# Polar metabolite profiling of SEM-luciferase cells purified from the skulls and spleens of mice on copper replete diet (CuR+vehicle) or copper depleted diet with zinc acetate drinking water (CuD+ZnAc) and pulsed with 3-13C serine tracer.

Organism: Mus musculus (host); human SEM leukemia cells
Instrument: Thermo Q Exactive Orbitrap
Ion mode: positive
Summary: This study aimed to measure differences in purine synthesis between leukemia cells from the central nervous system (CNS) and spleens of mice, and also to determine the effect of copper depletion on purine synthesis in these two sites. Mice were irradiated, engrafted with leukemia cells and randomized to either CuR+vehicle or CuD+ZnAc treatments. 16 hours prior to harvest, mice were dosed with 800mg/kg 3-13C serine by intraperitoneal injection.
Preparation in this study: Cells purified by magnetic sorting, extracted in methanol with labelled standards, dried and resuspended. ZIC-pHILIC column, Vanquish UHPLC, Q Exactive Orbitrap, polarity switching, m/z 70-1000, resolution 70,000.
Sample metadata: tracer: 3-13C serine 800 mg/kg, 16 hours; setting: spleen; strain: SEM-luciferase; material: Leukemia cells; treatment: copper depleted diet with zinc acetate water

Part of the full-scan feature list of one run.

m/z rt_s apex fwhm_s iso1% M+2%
682.506 104 3.4e5 9 - -
930.398 104 3.3e5 8 88 -
541.083 104 3.2e5 15 - -
879.546 104 2.6e5 9 - -
786.495 104 2.5e5 8 - -
721.326 104 2.4e5 5 - -
616.142 104 2.3e5 9 - -
674.253 105 4.8e5 14 - -
722.562 105 4.4e5 28 - -
777.529 105 3.3e5 17 - -
90.176 105 3.1e5 17 - -
861.588 105 2.9e5 10 - -
556.407 105 2.2e5 7 - -
538.485 106 6.0e5 24 - -
794.534 106 5.8e5 31 48 -
695.325 106 4.5e5 16 - -
765.493 106 4.4e5 30 - -
691.279 106 3.3e5 8 - -
824.620 106 3.1e5 17 - -
796.551 107 8.0e5 24 71 -
87.399 107 7.5e5 22 - -
772.551 107 7.5e5 20 44 -
774.567 107 6.8e5 23 - -
87.398 107 5.0e5 23 - -
87.063 107 5.0e5 18 - -
818.571 107 4.6e5 13 - -
89.842 107 4.3e5 21 - -
878.542 107 4.2e5 17 - -
483.034 107 4.1e5 40 - -
87.061 107 3.9e5 18 - -
659.509 107 3.7e5 10 - -
84.618 107 3.5e5 18 - -
443.279 107 3.3e5 21 - -
732.307 107 3.3e5 11 - -
700.538 107 3.3e5 14 - -
89.840 107 2.9e5 14 - -
87.286 107 2.5e5 6 - -
84.507 109 7.6e5 21 - -
90.066 109 7.5e5 23 - -
741.492 109 6.7e5 26 - -
184.072 109 6.5e5 24 - -
84.283 109 6.2e5 21 - -
820.588 109 6.0e5 16 58 -
90.064 109 5.7e5 22 - -
87.175 109 5.4e5 17 - -
747.538 109 5.3e5 28 53 -
860.584 109 5.3e5 20 - -
84.620 109 5.1e5 22 - -
716.488 109 4.9e5 29 - -
299.150 109 4.6e5 18 - -
700.493 109 4.5e5 24 - -
822.603 109 4.0e5 16 - -
255.116 109 4.0e5 14 - -
90.177 109 3.8e5 18 - -
87.511 109 3.7e5 21 - -
84.396 109 3.7e5 16 - -
78.174 109 3.6e5 13 - -
636.521 109 3.5e5 17 - -
89.618 109 3.4e5 16 - -
818.606 109 3.3e5 14 - -
742.540 109 3.2e5 11 - -
81.618 109 3.1e5 11 - -
237.107 109 3.1e5 15 - -
87.509 109 3.1e5 17 - -
863.601 109 3.1e5 9 - -
429.263 109 3.0e5 20 - -
317.158 109 2.9e5 8 - -
89.616 109 2.7e5 14 - -
84.394 109 2.7e5 15 - -
729.528 109 2.7e5 16 - -
89.953 109 2.5e5 7 - -
816.592 109 2.3e5 8 - -
81.617 109 2.3e5 7 - -
312.314 110 7.5e5 18 - -
340.232 110 6.4e5 18 - -
690.393 110 5.5e5 13 - -
701.524 110 4.8e5 21 - -
774.510 110 4.4e5 38 - -
528.377 110 3.9e5 20 - -
430.354 110 3.8e5 11 - -
844.623 110 3.1e5 16 - -
87.174 110 2.4e5 11 - -
766.540 111 7.4e5 23 52 -
440.332 111 7.4e5 17 - -
602.339 111 6.7e5 13 41 -
646.366 111 6.7e5 16 - -
406.977 111 6.1e5 13 - -
498.070 111 5.6e5 15 - -
125.082 111 4.7e5 7 - -
572.402 111 4.6e5 14 - -
815.604 111 4.5e5 28 - -
333.153 111 4.4e5 16 - -
778.447 111 4.1e5 9 - -
295.178 111 4.0e5 13 - -
392.234 111 3.9e5 14 - -
357.198 111 3.5e5 10 - -
466.146 111 3.2e5 13 - -
461.331 111 3.1e5 13 - -
616.428 111 3.1e5 8 - -
372.219 111 2.8e5 7 - -
752.484 111 2.7e5 17 - -
781.524 112 8.1e5 24 - -
862.598 112 7.8e5 23 - -
505.381 112 7.1e5 17 - -
352.289 112 6.6e5 18 - -
558.314 112 6.2e5 15 - -
839.604 112 4.8e5 22 - -
702.504 112 4.5e5 30 - -
840.593 112 4.3e5 16 - -
380.317 112 4.2e5 30 - -
350.310 112 4.0e5 38 - -
470.940 112 3.8e5 31 - -
475.975 112 3.8e5 16 - -
731.572 112 3.8e5 17 - -
512.382 112 3.5e5 29 - -
470.266 112 3.4e5 13 - -
78.173 112 2.9e5 9 - -
754.503 112 2.7e5 14 - -
484.354 113 5.3e5 23 - -
514.288 113 5.3e5 16 - -
734.421 113 4.5e5 13 - -
424.341 113 4.2e5 30 - -
692.525 113 4.1e5 16 - -
343.171 113 3.8e5 17 - -
294.216 113 3.8e5 20 - -
275.104 113 3.6e5 8 - -
380.260 113 3.3e5 22 - -
469.948 114 7.7e5 32 - -
780.558 114 6.5e5 62 65 -
508.934 114 6.1e5 31 - -
328.991 114 5.5e5 24 - -
718.504 114 5.4e5 25 - -
776.525 114 5.3e5 36 - -
728.524 114 4.8e5 48 - -
322.245 114 4.4e5 24 - -
672.875 114 4.0e5 17 - -
277.191 114 3.9e5 18 - -
558.164 114 3.9e5 17 - -
468.360 114 3.9e5 26 - -
478.935 114 3.7e5 17 - -
378.246 114 3.6e5 11 - -
368.245 114 3.5e5 16 - -
749.589 114 3.4e5 20 - -
346.242 114 2.9e5 9 - -
366.281 115 7.4e5 26 - -
326.994 115 7.2e5 20 - -
462.940 115 7.1e5 20 - -
395.270 115 6.0e5 18 - -
97.076 115 5.2e5 10 - -
330.250 115 4.8e5 33 - -
443.247 115 4.4e5 16 - -
306.113 115 4.4e5 8 - -
730.504 115 4.1e5 21 - -
293.186 115 4.0e5 15 - -
780.426 115 3.5e5 16 - -
771.536 115 3.3e5 24 - -
358.278 115 2.5e5 16 - -
522.322 117 6.6e5 18 - -
628.348 117 6.5e5 20 65 -
812.640 117 5.2e5 30 - -
784.457 117 4.5e5 16 - -
453.342 117 4.2e5 16 - -
382.275 117 4.2e5 21 - -
893.952 117 3.3e5 16 - -
775.571 117 3.2e5 17 - -
384.276 117 3.0e5 16 - -
423.252 118 7.6e5 16 - -
672.374 118 6.8e5 16 - -
305.236 118 5.5e5 18 - -
332.317 118 5.1e5 53 - -
445.262 118 5.1e5 17 - -
313.131 118 4.9e5 28 - -
738.413 118 4.8e5 13 - -
473.054 118 4.5e5 7 - -
694.889 118 4.4e5 17 - -
272.214 118 4.4e5 18 - -
191.106 118 4.3e5 22 - -
444.006 118 3.9e5 16 - -
269.203 118 3.9e5 25 - -
716.903 118 3.6e5 10 - -
209.115 118 3.6e5 15 - -
424.319 118 3.2e5 14 - -
445.220 118 3.2e5 15 - -
247.220 118 3.2e5 10 - -
267.187 118 3.1e5 17 - -
354.247 118 2.4e5 11 - -
350.289 119 4.8e5 30 - -
378.968 119 3.7e5 9 - -
354.268 119 3.0e5 24 - -
465.256 119 3.0e5 9 - -
415.189 119 2.9e5 14 - -
125.070 119 2.9e5 10 - -
314.257 119 2.8e5 15 - -
650.361 120 7.4e5 18 68 -
291.243 120 6.7e5 20 - -
377.214 120 5.8e5 17 - -
300.205 120 4.7e5 20 - -
304.288 120 3.9e5 45 - -
240.191 120 3.1e5 20 - -
316.198 120 3.0e5 16 - -
278.084 120 2.7e5 8 - -
344.227 120 2.7e5 16 - -
387.173 120 2.5e5 14 - -
237.180 120 2.5e5 21 - -
426.334 121 8.2e5 21 29 -
736.399 121 8.2e5 17 37 -
606.334 121 8.1e5 18 59 -
315.110 121 7.6e5 20 - -
321.228 121 7.3e5 18 - -
396.310 121 7.0e5 20 - -
605.322 121 6.9e5 17 - -
308.267 121 6.8e5 21 - -
336.296 121 6.7e5 21 - -
386.212 121 6.4e5 20 - -
540.296 121 5.9e5 20 58 -
355.997 121 5.6e5 13 - -
518.285 121 5.2e5 21 - -
421.237 121 4.7e5 18 - -
258.198 121 4.3e5 18 - -
716.401 121 4.3e5 16 - -
368.297 121 4.1e5 61 - -
388.192 121 3.5e5 17 - -
322.281 121 3.5e5 21 - -
460.242 121 3.4e5 18 - -
384.291 121 3.1e5 33 - -
254.205 121 3.0e5 11 - -
326.239 121 3.0e5 14 - -
584.322 122 7.6e5 16 55 -
562.310 122 7.3e5 18 - -
332.135 122 6.7e5 17 - -
398.304 122 6.0e5 18 - -
694.388 122 4.9e5 21 - -
790.501 122 4.2e5 39 - -
288.243 122 4.0e5 13 - -
588.324 122 3.2e5 10 - -
121.101 122 2.6e5 11 - -
150.026 122 2.5e5 11 - -
250.057 123 6.0e5 10 - -
517.088 123 4.4e5 10 - -
427.364 123 4.0e5 17 - -
163.147 123 4.0e5 16 - -
269.130 123 3.8e5 16 - -
286.191 123 3.7e5 22 - -
335.208 123 3.7e5 17 - -
242.207 123 3.3e5 60 - -
467.272 123 3.2e5 15 - -
227.161 123 2.8e5 18 - -
303.220 123 2.8e5 15 - -
284.176 123 2.5e5 8 - -
274.193 123 2.5e5 9 - -
314.184 123 2.3e5 10 - -
180.174 125 4.1e5 15 - -
371.307 125 3.5e5 13 - -
195.137 125 3.1e5 22 - -
198.184 126 7.9e5 29 - -
192.137 126 6.8e5 14 - -
118.065 126 6.5e5 25 - -
562.811 126 4.7e5 17 - -
379.731 126 4.6e5 15 - -
250.171 126 4.1e5 17 - -
370.312 126 3.7e5 37 - -
167.106 126 3.2e5 23 - -
355.203 126 3.1e5 7 - -
213.146 126 2.0e5 12 - -
209.152 127 7.5e5 36 - -
373.295 127 6.9e5 16 - -
368.260 127 6.0e5 17 - -
236.043 127 5.8e5 9 - -
275.223 127 5.3e5 13 - -
295.200 127 5.0e5 20 - -
544.302 127 4.4e5 18 - -
288.218 127 3.9e5 7 - -
427.070 127 3.5e5 6 - -
233.074 127 3.2e5 10 - -
273.159 127 2.9e5 12 - -
294.106 127 2.7e5 83 - -
500.276 128 3.8e5 12 - -
839.604 128 2.7e5 49 - -
736.509 128 2.6e5 32 - -
181.121 128 2.4e5 7 - -
225.145 128 2.4e5 8 - -
445.026 129 7.5e5 9 - -
123.080 129 4.4e5 40 - -
358.351 129 4.4e5 72 - -
296.231 129 3.9e5 14 - -
348.048 129 3.4e5 10 - -
211.094 129 3.4e5 17 - -
103.131 129 2.4e5 41 - -
81.044 130 6.7e5 59 - -
216.193 130 6.2e5 21 - -
316.234 130 5.6e5 13 - -
517.271 130 5.4e5 16 - -
242.170 130 5.0e5 24 - -
342.247 130 4.4e5 13 - -
371.208 130 4.1e5 12 - -
386.270 130 4.0e5 13 - -
384.255 130 3.8e5 9 - -
270.162 130 3.8e5 12 - -
240.092 130 3.7e5 16 - -
128.118 130 3.2e5 7 - -
109.101 130 3.0e5 53 - -
255.200 130 3.0e5 7 - -
456.254 130 2.9e5 5 - -
240.227 130 2.6e5 6 - -
243.093 130 2.3e5 10 - -
153.090 130 2.3e5 7 - -
428.224 132 7.1e5 10 - -
224.025 132 5.9e5 8 - -
258.162 132 4.3e5 18 - -
219.054 132 4.0e5 8 - -
216.156 132 4.0e5 9 - -
238.196 132 3.9e5 12 - -
313.955 132 3.4e5 6 - -
352.216 132 2.8e5 9 - -
243.200 132 2.2e5 7 - -
360.258 133 4.2e5 9 - -
223.151 133 3.3e5 8 - -
372.240 133 2.9e5 6 - -
155.106 133 2.8e5 69 - -
302.221 133 2.7e5 12 - -
246.164 133 2.4e5 8 - -
256.148 133 2.2e5 24 - -
207.055 133 2.1e5 8 - -
176.139 134 7.4e5 7 - -
113.070 134 7.1e5 6 - -
125.070 134 6.6e5 8 - -
180.101 134 5.6e5 24 - -
328.219 134 5.5e5 6 - -
125.082 134 5.4e5 8 - -
104.106 134 5.2e5 15 - -
402.211 134 3.7e5 5 - -
384.203 134 3.3e5 9 - -
471.040 134 2.9e5 7 - -
159.112 134 2.9e5 52 - -
128.070 134 2.7e5 59 - -
244.148 134 2.6e5 23 - -
489.060 135 2.7e5 12 - -
195.076 135 2.3e5 10 - -
226.077 136 3.0e5 12 - -
152.106 136 2.2e5 28 - -
251.169 136 2.0e5 8 - -
284.197 137 7.4e5 14 - -
156.138 138 5.0e5 23 - -
135.101 138 4.3e5 20 - -
158.096 138 3.0e5 39 - -
158.117 138 2.5e5 44 - -
432.014 138 2.4e5 8 - -
156.101 138 2.3e5 29 - -
568.958 138 2.1e5 7 - -
208.014 140 6.3e5 12 - -
332.229 140 4.0e5 22 - -
196.096 140 3.8e5 15 - -
700.494 140 2.4e5 32 - -
210.011 140 2.2e5 7 - -
159.156 140 2.0e5 13 - -
749.500 140 1.7e5 8 - -
87.091 141 6.1e5 28 - -
156.080 141 6.0e5 13 - -
174.148 141 5.2e5 13 - -
252.072 141 4.8e5 12 - -
274.266 141 3.4e5 22 - -
719.544 141 2.2e5 17 - -
184.169 141 2.0e5 13 - -
686.537 141 1.8e5 20 - -
274.193 141 1.8e5 8 - -
212.147 143 6.0e5 14 - -
366.056 143 2.8e5 16 - -
186.112 143 1.8e5 17 - -
217.101 144 3.7e5 12 - -
213.085 144 2.3e5 9 - -
150.026 144 2.3e5 35 - -
660.521 144 1.9e5 18 - -
125.107 144 1.9e5 7 - -
240.191 144 1.8e5 9 - -
114.110 144 1.7e5 10 - -
210.183 144 1.5e5 8 - -
284.924 145 7.2e5 32 - -
308.941 145 5.2e5 32 - -
152.070 145 2.9e5 30 - -
468.360 145 2.6e5 61 - -
297.123 145 2.2e5 70 - -
662.537 145 1.9e5 18 - -
906.570 145 1.9e5 9 - -
771.537 145 1.8e5 14 - -
121.075 147 7.4e5 13 - -
227.172 147 5.6e5 15 - -
442.338 147 2.1e5 36 - -
880.559 147 2.0e5 16 - -
777.529 147 2.0e5 14 - -
153.090 147 1.8e5 9 - -
470.941 147 1.8e5 13 - -
144.138 147 1.7e5 12 - -
887.535 147 1.6e5 9 - -
119.081 148 4.2e5 9 - -
815.604 148 2.3e5 23 - -
470.039 149 2.4e5 9 - -
116.106 149 2.1e5 5 - -
868.623 149 1.9e5 12 - -
124.075 150 3.2e5 16 - -
429.263 150 2.7e5 26 - -
